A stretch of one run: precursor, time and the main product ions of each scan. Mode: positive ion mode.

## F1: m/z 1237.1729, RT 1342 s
Major:
1131.1622 1189.1512 1202.9872 1205.1909 1221.0535
Moderate:
831.1751 832.1418 833.0462 924.0687 1101.1520 1115.3218 1129.3505 1130.2509 1188.4280 1203.9249 1208.4183
Minor:
690.3329 923.0033 924.8843 1100.4386 1114.4403 1221.9391

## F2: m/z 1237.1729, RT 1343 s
Major:
831.0453 831.9428 1130.1169 1188.0377 1202.1376 1220.2058
Moderate:
817.9996 922.6179 1100.1234 1114.2172 1128.9988 1201.2290 1204.1801 1219.5691
Minor:
801.4821 811.9199 812.9773 843.8596 916.3577 1099.3036 1203.4104 1218.7897

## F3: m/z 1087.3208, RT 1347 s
Major:
355.0844 1039.1490
Moderate:
355.9893 357.1335 429.1550 430.0939 431.1068 503.2143 504.0637 505.1855 801.1782 1023.1381 1037.8046 1053.2981
Minor:
341.0565 373.0414 447.1917 577.0696 578.1774 579.1210 798.3738 1071.8170

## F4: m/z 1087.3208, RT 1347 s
Major:
355.0563 429.1680 430.1895 503.1270 504.2129 1037.6729 1038.3146
Moderate:
281.1220 282.1385 341.0119 341.9830 356.0197 371.2081 372.1513 445.2145 576.2992 577.2462 578.2092 1022.1887 1036.5117 1051.4001 1052.3452

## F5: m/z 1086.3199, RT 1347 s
Major:
355.0798 429.0925 503.1480 1036.6462 1037.4032
Moderate:
281.0726 341.1268 371.1873 445.1362 519.1421 577.1194 799.1950 982.1709 1021.3479 1051.2850 1069.1431 1070.2096
Minor:
267.0622 299.1240 324.9870 815.1987 1035.4741

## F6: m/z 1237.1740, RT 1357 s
Major:
831.8807 835.0044 1101.0919 1188.4563 1189.1205 1203.3690 1205.1797 1221.1995
Moderate:
800.0625 820.0550 821.7563 824.8748 839.2903 854.8766 1007.7277 1026.0591 1100.1394 1115.1556 1176.2843 1178.3599 1202.5629 1220.1846

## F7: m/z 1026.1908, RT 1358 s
Major:
149.0446 221.0841 400.9846 460.9513 534.9687 594.9363 654.9022 728.9223 742.9714
Moderate:
147.0655 167.0550 225.0425 239.0943 281.0498 299.0615 341.0169 344.9742 359.0274 418.9946 475.0040 608.9862 668.9519

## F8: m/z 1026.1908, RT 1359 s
Major:
993.3107 1009.2109
Moderate:
905.1967 992.6896
Minor:
1007.9603

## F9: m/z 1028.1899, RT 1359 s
Major:
149.0447 221.0843 596.9341 656.9009 729.9191 730.9204
Moderate:
147.0651 167.0547 225.0430 239.0947 281.0494 400.9842 460.9510 462.9470 534.9713 536.9681 594.9368 595.9383 610.9888 670.9560 728.9265 744.9731

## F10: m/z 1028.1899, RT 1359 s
Major:
995.1992 1011.1704
Moderate:
907.1791
Minor:
906.3169 993.7932

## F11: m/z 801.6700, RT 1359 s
Major:
184.0534
Moderate:
185.0504 782.7804 783.7634
Minor:
186.1202

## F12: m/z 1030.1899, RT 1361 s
Major:
997.2635 1013.1487
Moderate:
909.1370 996.5671
Minor:
908.2028 1011.8059

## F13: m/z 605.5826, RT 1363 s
Major:
299.2669 346.3549 570.5953 588.5524
Minor:
300.2367 569.8520

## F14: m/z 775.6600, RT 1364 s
Major:
184.0934
Moderate:
185.0212 756.6839 757.7090
Minor:
186.1104

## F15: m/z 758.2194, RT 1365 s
Major:
149.0447 221.0842 225.0427 281.0506 299.0613 341.0175 355.0696 359.0279 415.0360
Moderate:
147.0655 167.0551 184.0731 207.0321 239.0946 266.9989 285.0091 326.9654 344.9760 400.9841 429.0881 475.0030
Minor:
503.1075

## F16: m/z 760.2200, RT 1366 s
Major:
147.0655 149.0446 221.0841 225.0426 281.0504 282.0509 283.0478 299.0611 300.0616 301.0582 341.0171 342.0175 343.0155 355.0694 357.0675 359.0276 361.0256 415.0357 416.0360 417.0343
Moderate:
239.0946 360.0280

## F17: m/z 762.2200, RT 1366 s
Major:
149.0447 151.0413 184.0731 221.0842 223.0806 225.0427 281.0508 282.0510 283.0478 294.3146 299.0611 300.0612 301.0582 342.0174 343.0151 344.0150 357.0674 361.0262 417.0345 418.0343 419.0320 638.5831

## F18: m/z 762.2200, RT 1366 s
Major:
281.0979 282.0814 283.0851 284.0853 430.1446 431.1347 432.1231 433.1404 504.1955 505.1689 506.1721 507.1525
Moderate:
285.0573 299.0592 300.0813 301.0687 343.0364 357.0866 429.1108 503.1806 638.6989 745.2563

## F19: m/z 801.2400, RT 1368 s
Major:
184.0985
Moderate:
185.0865 782.8126
Minor:
783.8231

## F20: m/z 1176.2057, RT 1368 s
Major:
1040.1189 1128.0984 1142.1340
Moderate:
966.1182 1039.3260 1054.1628 1070.1492 1143.5513 1144.2220 1160.1853
Minor:
952.1943 965.1500 1053.4467 1089.2592 1161.0646

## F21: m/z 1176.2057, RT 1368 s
Major:
1039.0988 1127.1605 1141.1593
Moderate:
965.1899 1053.1345 1069.3496 1143.1372 1159.1309
Minor:
951.1159 1055.1918 1068.6522 1141.9264 1157.8635

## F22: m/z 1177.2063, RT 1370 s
Major:
792.8928 1042.2435 1130.2865 1144.2117 1162.1990
Moderate:
954.0973 1041.2041 1056.3268 1072.2443 1129.5568 1143.1481 1145.3445 1146.2621
Minor:
780.4361 793.7637 820.0559 862.7214 884.6091 967.4403 1055.5078 1058.0117 1071.1465

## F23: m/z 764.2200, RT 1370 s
Major:
639.5872
Moderate:
146.9815 294.3147 295.3186 638.5796 640.5878
Minor:
149.0448 151.0409 184.0730 223.0784 282.0515 283.0468 284.0477 301.0575 343.0149 357.0656 361.0281 599.5925

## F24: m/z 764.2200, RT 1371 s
Major:
282.0742 283.0797 284.0753 285.0844 433.1271 505.1797 506.1838 507.1486 508.1545 509.1393 639.6805 640.6738
Moderate:
281.0627 301.0787 343.0269 345.0480 357.0904 431.1652 432.1395 434.1305 435.1243 638.6678

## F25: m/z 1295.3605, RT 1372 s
Major:
355.0768 429.2361 430.1577 1260.8568 1261.4694
Moderate:
281.0778 341.0971 342.0950 356.1281 357.0557 374.2104 431.1210 445.3435 503.1502 504.1600 593.3920 817.3115 975.9626 1187.4771 1190.4022 1244.4513 1259.8008

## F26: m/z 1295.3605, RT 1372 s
Major:
355.1553 356.1899 429.1535 503.2098 1258.6926 1259.9565 1260.5587
Moderate:
265.0099 324.8919 341.1045 358.8391 371.1904 430.1411 504.2119 738.6194 1023.0154 1038.4336 1143.8699 1210.2592 1238.2950 1257.6393 1278.0443

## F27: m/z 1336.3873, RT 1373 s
Major:
819.2093 879.3116 949.5883 1037.0637 1199.8247 1235.2502 1249.1630 1279.3119 1305.8057
Moderate:
441.2812 542.3857 625.3654 632.8831 809.7953 830.8213 850.9506 896.8315 1177.7380 1234.5082 1255.4130 1319.1077 1319.7181

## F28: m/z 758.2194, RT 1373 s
Major:
149.0447 221.0841 225.0427 281.0506 299.0612 341.0173 355.0695 359.0278 415.0360
Moderate:
147.0656 167.0552 184.0729 207.0318 239.0946 266.9987 285.0090 326.9648 344.9760 400.9842 429.0881 475.0033
Minor:
503.1056

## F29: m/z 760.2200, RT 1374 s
Major:
149.0446 184.0731 221.0841 225.0430 281.0505 282.0503 283.0474 299.0612 300.0612 301.0583 341.0170 343.0141 355.0682 357.0663 359.0274 361.0264 415.0356 417.0349
Moderate:
147.0652 239.0946 342.0183 360.0270

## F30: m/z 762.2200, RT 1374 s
Major:
184.0729 638.5837
Moderate:
146.9815 149.0446 151.0406 221.0845 223.0809 281.0504 282.0500 283.0483 299.0604 300.0623 301.0587 341.0175 342.0179 343.0150 357.0681 359.0286 360.0278 361.0253 417.0335 418.0381

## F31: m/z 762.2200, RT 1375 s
Major:
638.6230
Moderate:
281.0298 281.9745 283.0343 283.9995 343.1108 431.1176 432.0861 433.0535 504.1439 505.1809 506.1184 507.1586
Minor:
184.1505 285.0938 301.0427 357.1086 359.0583 416.9766 430.0510 503.2178 745.0011

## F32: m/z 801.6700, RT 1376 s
Major:
184.0788
Moderate:
185.0762 782.7760 783.7839
Minor:
186.0981

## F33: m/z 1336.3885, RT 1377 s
Major:
563.2052 822.8065 971.2051 1147.7316 1218.9578 1247.6614 1248.2635 1272.9856 1299.9614
Moderate:
628.6959 663.6834 815.6331 823.7833 949.6392 1160.3318 1173.1416 1176.9393 1189.9225 1236.0962 1276.8853 1291.8158 1318.0098

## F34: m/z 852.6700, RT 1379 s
Major:
184.0185 793.6448
Moderate:
185.0138 186.0873 792.6635
Minor:
669.6364 809.6616 822.4198

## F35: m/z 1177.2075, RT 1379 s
Major:
1129.2201 1143.1487 1161.0817
Moderate:
835.6552 904.0647 1041.0577 1055.1984 1070.9956 1116.7139 1117.8004 1127.8855 1144.0510 1145.2340 1160.0276
Minor:
844.2805 847.6317 876.5116 896.3079 974.8677 1039.8724 1134.1833 1163.2391

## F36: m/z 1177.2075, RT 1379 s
Major:
1128.2172 1142.2058 1159.1757 1160.2510
Moderate:
870.3399 920.7686 954.2726 989.7145 1042.1348 1054.2325 1070.1027 1127.4176 1129.2883 1133.1517 1143.3148 1144.3782
Minor:
906.2825 907.8522 1034.7784 1040.0802 1056.6124 1118.0404

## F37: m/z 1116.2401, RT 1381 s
Major:
262.2523
Moderate:
239.0937 250.2526 263.2562 264.2687 280.2613 614.6170 630.6102
Minor:
90.0251 96.1057 102.0355 149.0454 215.8538 221.0801 416.8948 429.9515 467.1119 492.0794 618.3981 778.4377 846.2838 869.5752

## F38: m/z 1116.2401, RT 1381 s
Major:
612.5563 630.6436 631.6276 954.8399 955.7408 993.9511 1010.1263 1068.2087 1084.1602 1100.0477
Moderate:
262.3166 613.6579 614.6664 792.7405 793.8430 821.7754 892.0402 906.1747 980.2475 1009.0789 1082.2253 1098.6660

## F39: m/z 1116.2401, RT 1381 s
Major:
262.2522
Moderate:
99.9603 105.9489 107.0458 146.0343 149.0444 193.9544 245.1849 250.2530 264.2680 280.2614 315.3383 510.9734 555.1780 561.5923 611.8147 630.6216 829.6316 938.6097 939.1597

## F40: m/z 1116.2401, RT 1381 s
Major:
612.6736 630.6970 954.9458 992.5206 993.2620 1009.2072 1067.2401 1081.2802 1099.2219
Moderate:
262.2258 371.2110 600.8417 614.7963 792.7614 835.9427 891.2050 905.2321 979.3398 1056.0228 1056.9076 1083.2831 1098.0419

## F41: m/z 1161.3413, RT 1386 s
Major:
430.1447 503.0521 877.7057 907.8670 968.8578 1077.8025 1112.4940 1113.5050 1143.8643
Moderate:
355.1378 356.9985 359.1974 429.1711 505.2764 749.7313 819.7480 891.3851 955.0147 1000.9424 1104.2592 1126.8308 1130.3905

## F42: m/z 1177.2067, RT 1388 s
Major:
646.6050 770.0580 809.6969 878.0367 1061.6984 1103.7350 1118.3876 1133.7852 1159.9285 1161.2343
Moderate:
711.2678 905.6888 952.6279 978.1654 995.0939 1016.0385 1048.7965 1087.0834 1088.1168 1107.1075 1149.8787 1160.5509

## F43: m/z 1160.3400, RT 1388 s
Major:
446.3350 872.8337 1112.2317 1117.6985
Moderate:
429.2240 430.4412 504.3530 745.6054 774.7789 812.7944 825.6284 890.7734 892.6863 1062.1147 1076.6624 1100.9750 1101.9666 1102.8567 1110.4429 1134.1239 1143.0637 1143.9458

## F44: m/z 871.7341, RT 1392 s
Major:
688.6082 812.6024 813.7280
Moderate:
597.6363 633.3383 686.7902 687.6884 811.8364 835.7856 852.8362 853.9431 854.9197
Minor:
240.2922 480.1808 553.1537 653.7140 689.6696 703.6125 721.9708 826.6664 828.7021 836.8449

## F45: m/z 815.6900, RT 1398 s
Major:
184.0381 185.0349 797.7134
Moderate:
186.0219
Minor:
806.8435

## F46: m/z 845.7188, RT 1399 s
Major:
184.0731
Moderate:
104.1068 185.0769 264.2675 520.8267 521.3339 521.8237 612.6081 613.6115
Minor:
124.9986 170.7945 188.2148 281.8131 460.1461 491.7961 522.3318 618.4366 631.6242 637.3673 693.2815 798.0756 799.9311

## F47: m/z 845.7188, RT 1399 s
Major:
815.9588 836.4645 837.2910
Moderate:
184.0056 530.0263 531.1267 630.6060 631.6810 806.8089 816.6736 827.7031
Minor:
521.2156 522.1339 607.4147 612.6979 662.5825 683.8839 753.7188 757.0995 758.1456 786.7092 807.6528

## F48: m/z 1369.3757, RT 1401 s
Major:
355.0917 429.0984 503.0789 1334.1781 1335.3129
Moderate:
281.0643 327.0688 341.0446 341.9691 356.1682 357.0794 430.0734 431.2720 504.0182 505.1839 576.9705 578.3706 579.1569 652.3519 1023.4399 1039.5068 1332.8904

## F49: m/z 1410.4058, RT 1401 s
Major:
809.7838 819.7980 835.6720
Moderate:
509.5027 726.0901 776.8246 787.6396 810.8436 823.9332 851.5416 937.7766 981.7063 1112.6066 1117.2784 1172.4540 1186.4042 1223.1265 1234.2949 1322.2695 1391.5487 1392.2537 1393.1305

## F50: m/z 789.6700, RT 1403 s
Major:
184.0155
Moderate:
185.0407 186.1257 770.6899 771.7610

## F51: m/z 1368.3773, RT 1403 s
Major:
355.1441 429.0876 430.1277 1334.0677
Moderate:
281.1648 325.1488 356.0931 371.1100 503.1428 504.1771 577.1259 835.7856 964.4990 1096.1680 1213.1837 1332.3772 1360.8589
Minor:
369.1304 414.9178 445.1194 1212.1956 1317.8202

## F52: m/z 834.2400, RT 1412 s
Major:
149.0448 221.0843 281.0508 299.0615 355.0698 356.0705 357.0677
Moderate:
222.0847 223.0805 225.0429 239.0947 282.0511 283.0480 285.0093 300.0619 301.0586 341.0176 343.0154 359.0279 415.0363 416.0368 417.0346

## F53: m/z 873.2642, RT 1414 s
Major:
813.7239 814.8159 843.2422 854.9181
Moderate:
309.2208 373.2914 385.3794 539.4025 550.4446 553.5126 630.7034 690.0943 710.9556 711.9368 758.8820 812.7250 817.8223 825.9394 836.0234 836.6545 844.5281 855.6756

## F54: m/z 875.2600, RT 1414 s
Major:
184.0856 815.6829 816.6937 835.7781 857.6761
Moderate:
206.9197 295.1095 355.1262 425.3400 558.7708 585.2939 600.7660 673.9947 691.6838 692.5720 712.3345 745.4378 771.5363 837.1540 845.7579 856.8387 860.9234

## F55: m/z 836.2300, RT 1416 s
Major:
149.0446 221.0841 281.0501 283.0476 355.0692 356.0701 357.0670 358.0670 652.5995 776.5923
Moderate:
222.0848 223.0805 225.0426 239.0944 282.0512 287.0067 299.0609 301.0582 343.0142 359.0631 417.0351 653.6045

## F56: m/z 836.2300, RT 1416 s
Major:
355.1093 356.0798 357.0823 358.0981 359.0879 776.7061 777.7277
Moderate:
281.0339 282.0922 283.1370 431.0932 432.0876 505.1989 506.1352 507.1624 578.9243 819.3709
Minor:
343.0265 430.1442 433.1927 504.2327 581.2607

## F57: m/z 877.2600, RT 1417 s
Major:
184.2064 554.5234 637.6150 694.8455 816.9450 817.7436 818.7466 832.8029 847.6180 859.1901 859.8195
Moderate:
484.1993 505.4375 577.7854 587.5317 590.6570 641.3557 693.6815 775.6076 790.8480 823.8868 825.7858

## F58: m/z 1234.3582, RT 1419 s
Major:
827.9214 833.4998 834.7822 841.1279 919.7800 1185.1754 1186.3129
Moderate:
355.1468 804.6527 805.7750 819.8401 821.4004 828.9977 839.9489 926.4369 932.8428 1131.2444 1187.0477 1191.9681 1199.3770 1218.1000 1219.3602

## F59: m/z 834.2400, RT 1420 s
Major:
149.0446 184.0730 221.0840 281.0505 299.0610 355.0693 356.0699 357.0670
Moderate:
147.0654 222.0839 225.0425 239.0942 282.0504 283.0475 285.0089 300.0613 301.0579 341.0171 343.0155 359.0273 415.0352 417.0341

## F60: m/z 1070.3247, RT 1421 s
Major:
281.0935 341.0797 342.0764 355.0750 356.0803 371.1705 372.1196 429.2042 430.1840 445.1724 446.1531 519.2036
Moderate:
267.0014 268.0562 282.1153 299.1960 324.9926 503.0904 504.1012 520.1896 1011.7882 1052.9790

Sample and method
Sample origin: Homo sapiens
Acquired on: LTQ Velos ETD
Study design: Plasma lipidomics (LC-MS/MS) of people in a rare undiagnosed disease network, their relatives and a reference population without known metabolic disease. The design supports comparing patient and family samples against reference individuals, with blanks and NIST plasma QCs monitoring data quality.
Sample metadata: material: blood plasma; method: LC-MS/MS lipidomics positive mode; clinical group: reference population, no known metabolic disease
Dataset: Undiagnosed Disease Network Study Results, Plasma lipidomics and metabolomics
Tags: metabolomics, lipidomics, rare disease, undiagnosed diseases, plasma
